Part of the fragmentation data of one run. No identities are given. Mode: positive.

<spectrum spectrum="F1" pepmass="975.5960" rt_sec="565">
<m_z>974.5510 975.5625 975.6580</m_z>
<y>1 100 2</y>
</spectrum>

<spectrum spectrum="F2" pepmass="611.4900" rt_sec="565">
<m_z>145.1031 147.1184 159.1144 161.1325 173.1326 175.1483 241.1935 259.2055 261.2199 333.2418 334.2421 335.2587 336.2616 337.2737 519.4211 537.4271 538.4301 592.2646 593.2645 593.4553 594.4597 595.4645</m_z>
<y>11 21 10 17 11 13 27 83 19 73 13 100 30 15 37 24 10 11 11 66 29 10</y>
</spectrum>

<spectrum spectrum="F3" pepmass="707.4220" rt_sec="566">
<m_z>184.0743</m_z>
<y>100</y>
</spectrum>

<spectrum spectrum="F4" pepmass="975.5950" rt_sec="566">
<m_z>974.5524 975.4639 975.5625 975.6704 975.7180</m_z>
<y>3 1 100 1 1</y>
</spectrum>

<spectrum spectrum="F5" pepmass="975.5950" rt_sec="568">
<m_z>974.5469 975.4310 975.5616</m_z>
<y>4 1 100</y>
</spectrum>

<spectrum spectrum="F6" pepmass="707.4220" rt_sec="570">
<m_z>171.1054 184.0746 313.2732 453.1429</m_z>
<y>61 78 92 100</y>
</spectrum>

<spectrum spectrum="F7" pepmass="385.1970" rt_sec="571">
<m_z>101.0580 105.0683 109.1028 121.0987 149.0235 177.1249 245.1941 249.7154 317.9876 324.3304 344.1362 345.2344 347.2956 367.3322 368.3809 370.2605 371.2895</m_z>
<y>31 27 31 19 21 19 20 23 19 100 27 19 23 19 24 36 31</y>
</spectrum>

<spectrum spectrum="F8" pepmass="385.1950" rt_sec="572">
<m_z>71.0871 85.1003 105.0721 109.1028 111.0439 129.0549 129.0817 129.1158 149.1411 184.0726 190.1245 247.2373 312.2859 324.3233 325.3310 343.1285 366.3353 367.2256</m_z>
<y>27 40 65 24 58 22 22 19 31 68 24 93 23 100 44 19 23 23</y>
</spectrum>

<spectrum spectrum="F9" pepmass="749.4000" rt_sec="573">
<m_z>511.1437 523.3604 524.3640 525.3677 579.2800 731.3634 732.3680</m_z>
<y>6 100 31 7 11 12 4</y>
</spectrum>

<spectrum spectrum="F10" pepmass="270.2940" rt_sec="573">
<m_z>57.0695 71.0862 158.1550 159.1575</m_z>
<y>3 17 100 8</y>
</spectrum>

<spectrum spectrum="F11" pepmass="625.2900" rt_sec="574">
<m_z>89.0616 201.1652 219.1754 275.1974 335.2585 336.2631 349.2365 401.1495 455.3719 521.2534 538.2571 539.2576 565.2438 566.2473 581.2728 583.2509 607.2478 608.2598 609.4487 610.4577 611.4625</m_z>
<y>11 9 54 34 55 10 26 8 11 14 65 18 42 35 24 9 40 14 100 39 12</y>
</spectrum>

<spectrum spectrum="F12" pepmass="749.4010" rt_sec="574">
<m_z>511.1451 523.3588 524.3631 525.3640 579.2791 731.3638 732.3668</m_z>
<y>5 100 29 6 10 9 3</y>
</spectrum>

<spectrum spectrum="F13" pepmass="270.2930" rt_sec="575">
<m_z>57.0644 57.0716 69.0705 71.0849 106.0817 158.1549 159.1561 230.2464 255.2347</m_z>
<y>3 4 4 19 3 100 12 3 5</y>
</spectrum>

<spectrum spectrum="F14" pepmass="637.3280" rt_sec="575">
<m_z>525.1789 526.1838 581.2425 582.2463 583.2455 619.2534</m_z>
<y>14 4 100 35 6 7</y>
</spectrum>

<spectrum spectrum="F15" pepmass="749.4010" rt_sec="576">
<m_z>511.1447 523.3607 524.3626 525.3635 579.2806 580.2811 731.3660 732.3647</m_z>
<y>5 100 30 6 10 3 10 3</y>
</spectrum>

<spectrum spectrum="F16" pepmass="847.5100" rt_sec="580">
<m_z>184.0740 223.0627 281.0528 297.0838 313.2737 341.0191 355.0704 356.0711 371.1020 372.0994 429.0858 445.1199 446.1226 503.1080 603.4562 765.5230</m_z>
<y>18 16 29 23 11 20 93 16 100 20 40 54 13 17 9 10</y>
</spectrum>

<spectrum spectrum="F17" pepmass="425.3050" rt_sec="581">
<m_z>239.2370 281.1369 301.1404 315.1186 317.1324 365.1921 366.1983 385.1777 386.1818 387.1781</m_z>
<y>3 5 7 10 4 41 10 100 19 8</y>
</spectrum>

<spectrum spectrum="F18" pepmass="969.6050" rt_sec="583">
<m_z>968.5602 968.6848 969.4636 969.5745 969.6680 969.7377</m_z>
<y>2 1 1 100 2 1</y>
</spectrum>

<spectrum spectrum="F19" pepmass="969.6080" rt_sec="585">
<m_z>968.5606 969.5745 969.6713</m_z>
<y>1 100 2</y>
</spectrum>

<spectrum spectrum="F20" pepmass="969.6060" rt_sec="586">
<m_z>968.5585 969.4786 969.5742 969.6689</m_z>
<y>1 1 100 3</y>
</spectrum>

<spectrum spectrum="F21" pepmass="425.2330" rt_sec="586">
<m_z>281.1352 287.1991 301.1407 343.1291 365.1925 366.1958 385.1783 386.1816 387.1829</m_z>
<y>9 3 5 5 54 10 100 19 5</y>
</spectrum>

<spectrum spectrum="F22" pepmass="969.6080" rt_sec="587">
<m_z>968.5604 969.5737 969.6702</m_z>
<y>2 100 3</y>
</spectrum>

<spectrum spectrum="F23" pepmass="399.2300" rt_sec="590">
<m_z>57.0695 156.1383 185.0786 199.0745 243.0730 283.2663 296.2976 299.1608 300.1389 311.2959 357.1457 358.1533</m_z>
<y>16 100 25 38 42 28 71 25 17 18 36 22</y>
</spectrum>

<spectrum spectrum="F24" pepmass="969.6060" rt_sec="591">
<m_z>533.2601 539.2474 593.2757 594.2783 595.2839 613.4810 615.2584 631.2316 632.2351 885.5153 886.5032 967.5490 967.5828</m_z>
<y>5 3 100 53 10 5 6 16 7 7 4 7 4</y>
</spectrum>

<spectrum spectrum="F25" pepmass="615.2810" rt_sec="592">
<m_z>539.2421 540.2448 541.2480</m_z>
<y>100 38 7</y>
</spectrum>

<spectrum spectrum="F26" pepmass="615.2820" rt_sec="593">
<m_z>539.2413 540.2460 541.2454</m_z>
<y>100 33 6</y>
</spectrum>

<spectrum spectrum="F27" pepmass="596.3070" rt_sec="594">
<m_z>385.1780 535.2579</m_z>
<y>100 75</y>
</spectrum>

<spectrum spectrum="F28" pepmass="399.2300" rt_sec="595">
<m_z>57.0707 83.0846 101.0970 129.0197 139.0027 143.0067 156.1400 157.0149 171.1357 185.0814 199.0736 243.0744 259.1538 283.2625 296.2940 299.1609 311.2932 357.1461 358.1500 359.1470 359.2165</m_z>
<y>8 15 21 31 17 16 23 18 9 52 100 15 10 66 72 33 31 60 28 18 13</y>
</spectrum>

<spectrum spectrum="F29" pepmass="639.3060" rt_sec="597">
<m_z>89.0607 133.0848 283.2621 311.2971 385.1680 470.1533 551.2710 552.2714 553.2742 554.2758 579.2565 580.2660 592.2585 593.2767 594.2775 607.2495 608.2549 623.5156</m_z>
<y>6 7 20 11 5 5 7 100 34 7 13 6 10 37 14 18 10 5</y>
</spectrum>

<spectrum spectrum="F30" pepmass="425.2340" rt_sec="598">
<m_z>281.1414 301.1406 315.1183 324.3264 343.1298 365.1939 366.1949 369.1463 383.2356 384.2400 385.1371 385.1782 386.1830 387.1784 387.2457</m_z>
<y>6 9 7 4 12 63 12 6 8 5 3 100 20 6 5</y>
</spectrum>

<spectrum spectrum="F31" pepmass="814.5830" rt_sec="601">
<m_z>184.0738 207.0337 221.0842 281.0505 341.0195 355.0707 356.0724 357.0707 415.0403 429.0873 503.1028 535.2681 536.2709 636.5901 637.5961 654.6012 655.6036 714.4738 796.5421 798.5651 799.5704 814.5732</m_z>
<y>34 2 3 10 2 22 9 3 2 2 2 7 4 9 3 20 6 3 3 6 2 100</y>
</spectrum>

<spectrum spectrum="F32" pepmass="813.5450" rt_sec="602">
<m_z>184.0743 281.0528 355.0681 519.2924 535.2713 536.2736 636.5953 654.6042</m_z>
<y>100 21 58 19 45 15 22 46</y>
</spectrum>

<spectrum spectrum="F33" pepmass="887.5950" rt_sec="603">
<m_z>575.2625 579.2759 591.2606 609.2706 610.2762 625.4376 626.4436 643.4495 645.4697 661.4662 733.3815 773.4122 803.4965 835.4571 851.4568 853.4693 854.4703 869.4661 870.4580 871.4819 872.4891</m_z>
<y>32 25 23 73 27 21 20 22 40 33 33 34 22 22 33 42 20 64 28 100 29</y>
</spectrum>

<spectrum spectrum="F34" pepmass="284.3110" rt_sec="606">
<m_z>88.0759 102.0917</m_z>
<y>100 69</y>
</spectrum>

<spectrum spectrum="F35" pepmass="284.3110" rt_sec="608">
<m_z>71.0883 88.0765 102.0918 240.2324</m_z>
<y>23 100 60 39</y>
</spectrum>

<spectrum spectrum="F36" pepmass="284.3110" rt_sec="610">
<m_z>102.0935 240.2324</m_z>
<y>54 100</y>
</spectrum>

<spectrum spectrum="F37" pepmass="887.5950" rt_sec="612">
<m_z>547.3965 575.2612 579.2805 609.2709 610.2731 625.4457 627.4609 643.4562 644.4581 645.4680 733.3824 773.4116 774.4110 835.4604 851.4517 853.4746 854.4781 869.4641 871.4854 872.4915</m_z>
<y>17 24 37 54 26 29 51 34 17 44 35 58 17 19 33 100 41 47 64 31</y>
</spectrum>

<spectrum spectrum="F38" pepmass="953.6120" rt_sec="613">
<m_z>952.5454 953.4883 953.5810 953.6732</m_z>
<y>1 1 100 7</y>
</spectrum>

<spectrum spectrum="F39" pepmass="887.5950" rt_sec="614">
<m_z>547.3968 575.2660 579.2828 609.2715 610.2756 625.4401 627.4559 643.4509 645.4662 733.3738 773.4112 774.4180 835.4702 853.4728 854.4707 869.4646 870.4659 871.4778 872.4905</m_z>
<y>20 21 24 51 20 26 52 21 35 41 74 16 17 100 38 31 16 59 22</y>
</spectrum>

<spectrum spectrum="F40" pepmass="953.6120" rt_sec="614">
<m_z>953.4889 953.5811 953.6771</m_z>
<y>1 100 5</y>
</spectrum>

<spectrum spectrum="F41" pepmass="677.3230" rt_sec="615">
<m_z>531.2382 532.2385 559.2337 591.2603 592.2636 593.2670 659.2872 660.2888 661.2905</m_z>
<y>10 4 5 100 41 9 42 18 5</y>
</spectrum>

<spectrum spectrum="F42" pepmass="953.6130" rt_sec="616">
<m_z>952.5699 953.4914 953.5798 953.6733</m_z>
<y>1 1 100 5</y>
</spectrum>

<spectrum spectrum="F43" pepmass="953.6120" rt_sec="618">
<m_z>952.5632 953.4844 953.5798 953.6735</m_z>
<y>2 1 100 5</y>
</spectrum>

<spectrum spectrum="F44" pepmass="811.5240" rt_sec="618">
<m_z>184.0733 355.0715 534.2635 535.2700 536.2712 751.4488 752.4547</m_z>
<y>73 10 18 100 32 24 14</y>
</spectrum>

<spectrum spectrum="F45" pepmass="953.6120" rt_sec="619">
<m_z>952.5657 953.4912 953.5793 953.6734</m_z>
<y>2 1 100 5</y>
</spectrum>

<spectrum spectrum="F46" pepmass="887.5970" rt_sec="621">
<m_z>575.2664 579.2837 609.2712 610.2714 627.4580 628.4612 645.4706 661.4718 733.3785 773.4123 774.4146 813.4421 835.4560 853.4733 854.4733 871.4807 872.4928</m_z>
<y>23 28 58 23 51 35 40 19 39 62 23 40 32 100 58 62 32</y>
</spectrum>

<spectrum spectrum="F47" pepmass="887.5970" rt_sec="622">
<m_z>575.2681 579.2775 609.2711 610.2684 627.4557 645.4644 733.3824 773.4092 774.4148 813.4357 835.4622 853.4738 854.4756 871.4826 872.4957</m_z>
<y>31 32 63 24 52 26 36 50 23 34 34 100 51 48 21</y>
</spectrum>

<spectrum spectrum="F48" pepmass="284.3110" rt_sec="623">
<m_z>240.2333</m_z>
<y>100</y>
</spectrum>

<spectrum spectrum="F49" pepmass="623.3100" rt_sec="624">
<m_z>545.2544 546.2549 573.2474 591.2587 594.2748 605.2745 606.2770 607.2825</m_z>
<y>26 11 8 5 5 100 43 9</y>
</spectrum>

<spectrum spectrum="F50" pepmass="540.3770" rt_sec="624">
<m_z>371.1643</m_z>
<y>100</y>
</spectrum>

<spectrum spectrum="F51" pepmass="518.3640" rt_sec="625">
<m_z>517.3696 517.4447 518.3428 518.4085 518.4576 518.8441</m_z>
<y>2 1 100 4 1 58</y>
</spectrum>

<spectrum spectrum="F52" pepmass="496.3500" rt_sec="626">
<m_z>133.0851 371.1620</m_z>
<y>44 100</y>
</spectrum>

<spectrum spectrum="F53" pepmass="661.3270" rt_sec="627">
<m_z>473.2343 515.2437 516.2471 547.2706 551.3273 575.2651 576.2687 577.2697 601.2788 607.3901</m_z>
<y>4 29 11 7 4 100 41 8 7 5</y>
</spectrum>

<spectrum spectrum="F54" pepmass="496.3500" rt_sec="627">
<m_z>371.1611</m_z>
<y>100</y>
</spectrum>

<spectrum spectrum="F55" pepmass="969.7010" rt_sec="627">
<m_z>969.5685 969.6681 969.7621</m_z>
<y>1 100 3</y>
</spectrum>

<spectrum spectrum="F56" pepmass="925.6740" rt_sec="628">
<m_z>925.5535 925.6415 925.7332</m_z>
<y>1 100 3</y>
</spectrum>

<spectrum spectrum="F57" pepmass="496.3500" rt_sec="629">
<m_z>371.1635 401.2230</m_z>
<y>100 63</y>
</spectrum>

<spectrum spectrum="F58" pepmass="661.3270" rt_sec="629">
<m_z>473.2322 495.2641 515.2418 516.2482 517.2530 547.2685 551.3259 552.3378 575.2639 576.2626 576.2829 577.2744 601.2772 607.3903 608.3951</m_z>
<y>3 7 30 15 3 7 24 7 100 32 12 7 5 32 12</y>
</spectrum>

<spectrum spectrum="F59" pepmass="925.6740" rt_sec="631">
<m_z>839.5943</m_z>
<y>100</y>
</spectrum>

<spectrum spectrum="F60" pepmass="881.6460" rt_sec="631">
<m_z>881.5334 881.6160 881.7038</m_z>
<y>1 100 3</y>
</spectrum>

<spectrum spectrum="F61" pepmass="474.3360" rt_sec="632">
<m_z>133.0876 307.1078 363.1721 364.1749 365.1760 419.2320 420.2397 433.1771</m_z>
<y>6 18 100 24 5 29 7 6</y>
</spectrum>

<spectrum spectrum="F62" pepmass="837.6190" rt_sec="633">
<m_z>837.5009 837.5895 837.6761</m_z>
<y>1 100 3</y>
</spectrum>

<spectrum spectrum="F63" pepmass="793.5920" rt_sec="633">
<m_z>184.0739 778.5377</m_z>
<y>91 100</y>
</spectrum>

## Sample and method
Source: Camellia sinensis
Run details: material: green tea
Title: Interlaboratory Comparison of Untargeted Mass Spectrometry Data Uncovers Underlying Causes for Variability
